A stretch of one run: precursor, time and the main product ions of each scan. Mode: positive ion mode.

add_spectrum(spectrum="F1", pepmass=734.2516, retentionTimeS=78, ions=[(616.178,100.0),(674.224,23.8),(734.252,10.7)])

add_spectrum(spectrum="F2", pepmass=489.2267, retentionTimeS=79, ions=[(59.063,19.7),(119.085,4.1),(120.089,2.3),(133.068,1.1),(249.113,1.7),(250.118,1.5),(321.240,1.7),(387.246,1.2),(392.343,2.6),(392.358,1.4),(416.217,10.9),(418.359,1.4),(436.395,2.4),(472.275,11.8),(472.321,1.0),(472.350,1.3),(487.676,1.0),(489.232,100.0)])

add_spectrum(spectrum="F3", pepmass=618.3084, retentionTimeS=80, ions=[(104.107,3.1),(162.946,0.6),(236.988,0.5),(296.055,0.8),(319.194,4.5),(439.194,1.4),(443.182,1.1),(455.192,5.0),(499.216,3.3),(502.262,6.1),(545.162,0.7),(558.150,0.9),(558.290,14.6),(559.170,2.1),(616.346,1.3),(618.312,100.0)])

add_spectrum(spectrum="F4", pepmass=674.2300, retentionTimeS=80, ions=[(542.329,2.1),(557.169,4.6),(614.182,20.1),(616.177,100.0),(674.230,21.7)])

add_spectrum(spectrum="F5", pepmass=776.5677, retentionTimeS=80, ions=[(89.058,0.8),(133.087,1.7),(177.111,1.5),(221.140,0.6),(265.165,0.5),(353.206,0.5),(397.249,0.7),(479.141,0.9),(542.344,0.6),(591.360,11.8),(613.182,2.5),(616.177,0.7),(716.245,0.6),(716.286,2.6),(716.320,1.0),(759.544,1.7),(774.067,0.5),(776.576,100.0)])

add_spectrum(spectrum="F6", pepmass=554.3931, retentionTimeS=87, ions=[(184.073,36.5),(478.331,3.7),(496.340,100.0),(519.406,4.9),(537.416,4.3),(554.393,21.7)])

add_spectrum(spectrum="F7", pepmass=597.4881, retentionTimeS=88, ions=[(59.063,8.9),(184.076,2.3),(317.115,0.7),(319.115,3.4),(319.234,1.0),(495.369,1.1),(496.348,6.5),(517.351,4.0),(524.114,1.1),(535.297,1.2),(537.327,2.8),(561.473,0.9),(562.440,1.0),(579.448,0.7),(580.165,3.2),(580.203,1.4),(595.569,1.1),(597.486,100.0)])

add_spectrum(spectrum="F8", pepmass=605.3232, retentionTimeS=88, ions=[(59.063,3.6),(184.074,6.4),(185.075,1.1),(317.178,2.5),(377.134,1.9),(520.340,2.9),(529.347,3.6),(545.284,1.1),(545.312,5.7),(545.382,1.7),(546.358,6.3),(547.360,50.0),(564.202,1.0),(605.321,100.0)])

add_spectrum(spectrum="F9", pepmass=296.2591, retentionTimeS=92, ions=[(121.027,3.1),(149.023,100.0),(205.085,18.7),(279.159,19.3),(296.259,3.3)])

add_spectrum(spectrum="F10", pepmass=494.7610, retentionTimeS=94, ions=[(104.106,33.5),(109.104,3.3),(184.072,79.5),(229.000,9.5),(313.282,11.1),(413.362,25.4),(431.337,6.5),(434.360,13.0),(435.158,32.6),(441.373,19.7),(458.377,6.7),(459.386,20.1),(476.295,52.7),(476.389,100.0),(476.407,13.7),(477.358,58.1),(477.387,20.5),(494.762,20.9)])

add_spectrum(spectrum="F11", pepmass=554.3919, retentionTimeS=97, ions=[(104.108,2.8),(184.073,12.5),(478.330,8.4),(496.341,100.0),(554.395,14.3)])

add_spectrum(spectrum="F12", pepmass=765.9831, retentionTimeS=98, ions=[(459.248,21.1),(518.321,100.0),(519.324,2.1),(765.989,28.4)])

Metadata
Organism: Homo sapiens
Clinical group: diabetic
Material: plasma
Neuropathy: absent
Method: reversed-phase LC-MS positive mode QTOF
Project: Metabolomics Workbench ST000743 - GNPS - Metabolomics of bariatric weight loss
